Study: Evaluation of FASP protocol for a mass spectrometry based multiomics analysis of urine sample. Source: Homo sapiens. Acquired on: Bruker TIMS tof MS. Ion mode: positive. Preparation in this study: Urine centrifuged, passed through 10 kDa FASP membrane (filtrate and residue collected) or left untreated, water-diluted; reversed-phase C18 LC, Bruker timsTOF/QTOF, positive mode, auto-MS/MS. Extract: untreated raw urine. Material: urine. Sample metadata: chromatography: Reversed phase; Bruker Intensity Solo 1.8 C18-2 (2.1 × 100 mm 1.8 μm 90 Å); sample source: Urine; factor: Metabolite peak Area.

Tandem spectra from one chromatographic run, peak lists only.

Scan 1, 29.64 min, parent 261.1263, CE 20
Ion m/z:
65.0512 67.9256 131.9312 136.9352 141.9550 154.1289 175.0485 187.1625 188.1486 191.0963 205.9894 213.0211 233.8136 257.7573
rel. int.:
20 20 20 20 73 20 20 20 20 20 20 100 20 20

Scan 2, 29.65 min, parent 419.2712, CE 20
Ion m/z:
93.8587 144.9505 171.9370 176.0064 207.1641 232.8724 257.0638 263.2621 264.2780 299.7612 312.8990 359.2097 360.2171 419.2741
rel. int.:
12 12 12 12 12 12 12 12 12 12 53 31 62 100

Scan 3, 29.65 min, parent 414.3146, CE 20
Ion m/z:
41.0378 79.9253 117.8669 138.0520 244.8982 271.1521 320.2533 332.1584 349.9851 371.6940 371.7607 374.2075 381.9144
rel. int.:
100 25 25 25 72 100 25 25 25 25 25 100 25

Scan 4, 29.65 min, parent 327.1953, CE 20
Ion m/z:
45.0327 117.9932 128.0606 133.9119 137.1670 172.0134 178.1061 178.9170 181.9125 197.9840 206.8477 214.0983
rel. int.:
100 7 36 38 7 36 7 46 31 7 29 7

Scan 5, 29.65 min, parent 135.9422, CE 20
Ion m/z:
55.2794 56.4164 67.2730 69.5440 96.4096 101.9184 105.1424 116.3549 122.9144 127.4495
rel. int.:
100 100 100 100 100 100 100 100 100 100

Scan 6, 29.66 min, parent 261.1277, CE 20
Ion m/z:
123.9359 145.0109 202.0562 214.1535 226.1247 261.1277
rel. int.:
13 62 13 13 13 100

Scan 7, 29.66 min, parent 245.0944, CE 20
Ion m/z:
71.0822 152.8904 177.8545 197.1820 197.8292 230.8812
rel. int.:
100 23 23 23 23 23

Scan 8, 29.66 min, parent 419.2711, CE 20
Ion m/z:
55.9321 63.0886 103.0992 118.8587 163.0733 164.0296 206.8427 216.8298 325.7672 340.9849 350.2762 359.9489 379.0081 419.2690
rel. int.:
86 16 16 16 46 16 51 16 16 46 16 70 16 100

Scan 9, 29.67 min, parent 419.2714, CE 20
Ion m/z:
63.9831 67.9813 90.8590 114.0354 147.9578 203.1300 205.7774 237.9073 270.8744 298.9434 338.8112 352.7191 356.1485 419.2720
rel. int.:
9 9 9 9 48 9 9 9 22 57 9 9 9 100

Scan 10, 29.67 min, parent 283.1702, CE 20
Ion m/z:
42.0377 43.5740 44.0137 45.0327 47.6154 56.1662 57.3909 64.0410 71.0834 76.5088 98.2361 99.4330 168.5227 239.5173
rel. int.:
10 24 34 100 10 21 11 10 63 10 10 10 11 11

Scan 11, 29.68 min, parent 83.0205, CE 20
Ion m/z:
42.0122 42.4627 45.2688 53.7511 61.7155 80.9826
rel. int.:
100 100 100 100 100 100

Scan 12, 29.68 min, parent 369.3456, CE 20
Ion m/z:
41.0386 45.0152 61.0390 66.0692 126.9531 155.9214 169.8454 180.2310 183.0976 183.1291 197.2482 241.7238 283.1694 291.2237
rel. int.:
59 53 100 11 11 11 11 11 28 15 11 11 54 75

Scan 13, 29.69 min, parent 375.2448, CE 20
Ion m/z:
74.9768 111.0906 128.0997 182.1265 215.7758 303.8922 321.8754 322.9818 326.3121 346.9806 349.8293 355.9468 373.3236 375.2444
rel. int.:
4 4 4 4 4 13 4 4 4 4 4 4 17 100

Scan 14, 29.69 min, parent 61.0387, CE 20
Ion m/z:
46.5274 51.1795 59.0700
rel. int.:
100 100 100

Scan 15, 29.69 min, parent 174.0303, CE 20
Ion m/z:
63.9329 92.0524 141.0972 143.8437
rel. int.:
100 100 100 100

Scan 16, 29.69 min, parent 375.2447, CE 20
Ion m/z:
45.9396 116.0599 127.0360 220.2640 228.2901 299.3368 309.9281 311.2272 341.2633 359.6542 375.2456
rel. int.:
3 19 24 3 3 3 3 3 9 3 100

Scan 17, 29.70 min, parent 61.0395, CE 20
Ion m/z:
40.0163 55.0809
rel. int.:
100 100

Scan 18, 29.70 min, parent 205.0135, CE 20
Ion m/z:
40.9694 55.9359 132.1046 138.0668 144.9315 182.1944
rel. int.:
100 49 24 24 24 24

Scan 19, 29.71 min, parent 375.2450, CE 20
Ion m/z:
40.0303 54.9410 124.9950 128.0179 141.8787 146.1085 151.1463 202.0249 229.2077 243.2167 243.8151 272.7667 315.2134 375.2461
rel. int.:
7 7 7 7 7 31 7 7 7 7 7 7 38 100

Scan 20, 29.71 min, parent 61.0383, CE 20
Ion m/z:
40.0482 43.9858 44.0119 44.5683 44.7963 47.1383
rel. int.:
15 48 100 15 15 15

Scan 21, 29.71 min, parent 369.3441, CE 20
Ion m/z:
61.0403 69.0664 71.0836 85.0986 121.0619 147.1080 156.8098 173.9585 191.0790 199.1512 211.1030 227.1255 229.1953 259.2385
rel. int.:
79 95 100 16 63 98 16 16 16 16 16 91 53 35

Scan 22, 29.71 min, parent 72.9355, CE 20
Ion m/z:
40.7113 55.9332 60.7855 70.6586
rel. int.:
21 100 21 21

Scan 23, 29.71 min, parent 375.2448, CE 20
Ion m/z:
53.0173 55.0459 61.8934 62.0146 73.9460 135.8888 139.1678 177.9258 184.8730 206.0616 291.9056 316.8817 330.9477 375.2451
rel. int.:
3 3 3 3 3 3 3 3 3 3 10 7 12 100

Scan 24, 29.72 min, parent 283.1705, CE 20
Ion m/z:
44.8723 45.0323 55.0181 57.0700 89.0585 93.0716 111.0011 117.2160 146.9575 153.1296 157.0245 183.2674 194.9128 242.0338
rel. int.:
39 64 78 100 73 66 27 17 17 66 69 17 69 69

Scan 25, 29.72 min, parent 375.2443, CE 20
Ion m/z:
86.9646 107.0477 139.0103 236.2762 247.8949 258.8131 284.7160 325.8580 328.8237 354.2320 375.2423
rel. int.:
8 28 8 8 9 8 8 8 31 8 100

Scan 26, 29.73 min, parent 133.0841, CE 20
Ion m/z:
53.9391 54.0580 63.9027 85.8819 96.9412
rel. int.:
100 100 100 100 100

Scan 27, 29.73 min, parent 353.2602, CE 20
Ion m/z:
45.0321 64.0510 89.0998 90.0771 91.8595 107.0072 115.0076 118.9101 131.9460 164.9064 214.0799 223.0582 228.8224 260.8706
rel. int.:
100 13 13 13 13 13 13 13 74 13 13 72 13 66

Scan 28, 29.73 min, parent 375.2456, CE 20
Ion m/z:
66.0386 102.9364 155.9865 171.8589 193.0612 197.0650 219.2574 238.8343 312.2932 322.8631 375.2449
rel. int.:
3 3 14 15 3 3 3 3 12 3 100

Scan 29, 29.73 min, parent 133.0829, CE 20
Ion m/z:
54.1586 74.8136 76.2807 87.5842 113.3416
rel. int.:
100 100 100 100 100

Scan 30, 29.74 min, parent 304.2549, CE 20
Ion m/z:
61.0373 67.0602 81.0689 83.0850 115.8806 155.1511 237.9411 239.2085 251.8964 263.9225 291.2775
rel. int.:
100 33 74 52 11 11 49 11 11 36 11

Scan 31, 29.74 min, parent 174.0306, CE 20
Ion m/z:
41.0377 66.0386 74.9006 95.1176 112.9671 121.9596
rel. int.:
100 26 26 26 26 26

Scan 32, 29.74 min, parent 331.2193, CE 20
Ion m/z:
55.9335 57.0687 131.9839 149.9047 150.9106 168.9248 177.9087 223.9393 230.7474 241.8607 241.9458 274.0531 296.0650 331.2188
rel. int.:
55 88 50 77 40 70 50 100 15 73 62 15 17 60

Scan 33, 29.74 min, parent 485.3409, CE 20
Ion m/z:
45.0327 82.9563 85.9445 111.9004 112.9654 133.0873 139.8454 227.0593 266.2901 276.0059 292.2354 315.1745 342.7703 359.2017
rel. int.:
100 8 8 8 8 51 8 8 8 45 43 31 18 23

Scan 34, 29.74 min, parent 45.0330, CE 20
Ion m/z:
42.5365
rel. int.:
100

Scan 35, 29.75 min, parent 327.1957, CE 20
Ion m/z:
55.9332 57.0678 59.0301 109.9636 130.9062 162.0986 186.1532 200.1839 206.1518 209.9584 265.7774 269.2891 288.1795
rel. int.:
38 89 100 15 66 85 15 15 15 34 15 15 15

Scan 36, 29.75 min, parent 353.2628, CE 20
Ion m/z:
57.0485 61.0380 62.9801 119.0777 136.0469 220.2313 220.8896 247.9185 250.2974 256.9504 262.2735 311.9546 316.3444 340.2131
rel. int.:
14 70 48 100 51 14 14 14 14 14 14 76 14 38

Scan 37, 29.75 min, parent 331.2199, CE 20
Ion m/z:
41.0370 55.9323 57.0687 71.0846 112.9657 160.9108 165.8986 173.9797 178.9169 184.8009 185.8211 194.9878 315.2267 331.2186
rel. int.:
25 21 100 49 25 26 25 21 36 17 16 27 35 58

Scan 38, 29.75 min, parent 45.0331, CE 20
Ion m/z:
41.0016
rel. int.:
100

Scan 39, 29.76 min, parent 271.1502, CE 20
Ion m/z:
43.0299 51.0213 58.9155 75.9462 100.0264 124.9072 135.1126 178.9206 183.8103 210.7994 254.2439
rel. int.:
13 100 13 13 13 13 51 67 13 13 61

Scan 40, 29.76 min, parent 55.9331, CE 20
Ion m/z:
55.9331
rel. int.:
100

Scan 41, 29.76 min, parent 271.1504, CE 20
Ion m/z:
55.9345 90.9579 147.9939 148.1125 169.8638 185.9474 206.9307 207.0281 237.2823 254.2417
rel. int.:
100 19 19 19 19 19 68 77 19 87

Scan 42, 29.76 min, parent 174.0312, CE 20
Ion m/z:
63.0011 124.0794 125.0899 127.0984
rel. int.:
100 15 15 15

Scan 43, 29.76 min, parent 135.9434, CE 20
Ion m/z:
42.3112 45.5060 49.8835 54.8875 59.9332 64.6158 67.6202 68.6204 69.0431 74.4659 74.5229 81.7283 88.3005 89.8237
rel. int.:
17 17 17 17 17 17 17 17 100 17 17 17 17 17

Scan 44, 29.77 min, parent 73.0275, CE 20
Ion m/z:
41.9419 51.3033 54.6804 63.4863
rel. int.:
100 100 100 100

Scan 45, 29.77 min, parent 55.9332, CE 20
Ion m/z:
53.9368 55.9341
rel. int.:
25 100

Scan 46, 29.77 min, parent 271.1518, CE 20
Ion m/z:
61.0186 80.1165 100.0389 130.9811 138.0003 139.9607 183.1123 188.9082 190.9747 201.9158 204.2089 216.8715 238.0841 239.9361
rel. int.:
18 18 18 75 18 18 78 18 18 73 18 18 100 73

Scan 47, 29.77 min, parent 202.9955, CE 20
Ion m/z:
55.9333 80.9572 112.1119 114.1327 125.8752 132.9641 135.1131 168.8534 172.0051
rel. int.:
93 17 100 17 17 17 17 17 17

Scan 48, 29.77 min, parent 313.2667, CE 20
Ion m/z:
60.9327 62.9414 85.0988 86.0378 93.9958 103.9980 156.9161 178.9966 180.8980 188.8218 215.9005 241.8904 245.7874 303.8405
rel. int.:
15 15 72 15 15 15 15 15 57 15 15 100 15 15

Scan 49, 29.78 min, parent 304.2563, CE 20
Ion m/z:
41.0442 50.9100 75.9407 108.0372 120.0799 140.1318 154.1562 157.7994 182.8697 215.8500 224.2050 281.1154
rel. int.:
100 21 21 21 79 21 21 21 21 86 21 21

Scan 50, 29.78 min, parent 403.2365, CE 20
Ion m/z:
60.9400 86.0262 86.9734 107.0690 116.8861 118.9238 128.9800 148.0972 170.8732 184.9030 231.7417 254.0562 343.8612 403.2419
rel. int.:
12 12 12 12 12 12 12 12 12 12 12 12 47 100

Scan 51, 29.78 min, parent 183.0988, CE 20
Ion m/z:
42.6647 48.1559 58.1675 66.6839 78.4122 88.7441 97.4495 128.7159 130.6957 135.2118 166.7036
rel. int.:
100 100 100 100 100 100 100 100 100 100 100

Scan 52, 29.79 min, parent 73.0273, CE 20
Ion m/z:
43.5594 70.1140
rel. int.:
100 100

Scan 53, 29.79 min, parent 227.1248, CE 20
Ion m/z:
42.8116 43.0167 50.7151 51.5648 54.8677 55.0539 58.6347 59.6610 69.5899 78.4275 95.4736 95.5919 99.7248 118.5556
rel. int.:
12 93 12 12 12 100 12 12 12 12 12 12 12 12

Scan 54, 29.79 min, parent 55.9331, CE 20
Ion m/z:
42.0815 42.5693 45.3365 49.9413 55.9330
rel. int.:
12 12 12 12 100

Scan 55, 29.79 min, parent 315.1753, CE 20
Ion m/z:
45.0327 80.0265 84.8957 120.9081 136.1234 142.0717 153.9221 163.0198 191.9924 195.9124 195.9805 254.9263 257.2433 261.2563
rel. int.:
21 16 16 54 16 58 16 33 75 44 93 100 68 18

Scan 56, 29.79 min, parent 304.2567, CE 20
Ion m/z:
68.9750 76.9038 111.0376 133.0058 137.0161 154.9221 154.9605 154.9786 212.9637 245.8071 249.7656 251.1785 259.2887 292.2923
rel. int.:
50 56 50 50 50 50 94 100 50 50 50 50 50 50

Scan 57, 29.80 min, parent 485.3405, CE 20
Ion m/z:
45.0325 101.9692 133.0835 165.0858 177.1256 178.1120 181.0697 249.2095 262.7268 273.8889 276.0367 319.2050 323.7731 400.8625
rel. int.:
100 9 41 43 25 45 9 9 9 23 9 9 9 23

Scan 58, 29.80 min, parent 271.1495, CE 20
Ion m/z:
58.0276 95.1329 118.9787 126.9283 152.9273 158.1194 178.0915 207.9611 218.1998
rel. int.:
63 14 14 100 14 14 14 14 14

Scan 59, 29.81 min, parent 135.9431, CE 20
Ion m/z:
43.6258 46.4373 47.7804 55.9335 56.4589 56.8943 73.8920 81.7712 88.2267 106.7342
rel. int.:
23 23 23 100 23 23 23 49 23 23

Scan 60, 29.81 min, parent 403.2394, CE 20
Ion m/z:
150.1971 161.1816 180.1635 189.7906 197.0253 247.8944 256.9706 263.9868 264.8506 348.3404 378.4147 381.7056 403.2385
rel. int.:
22 22 22 22 22 100 22 22 22 22 22 22 50
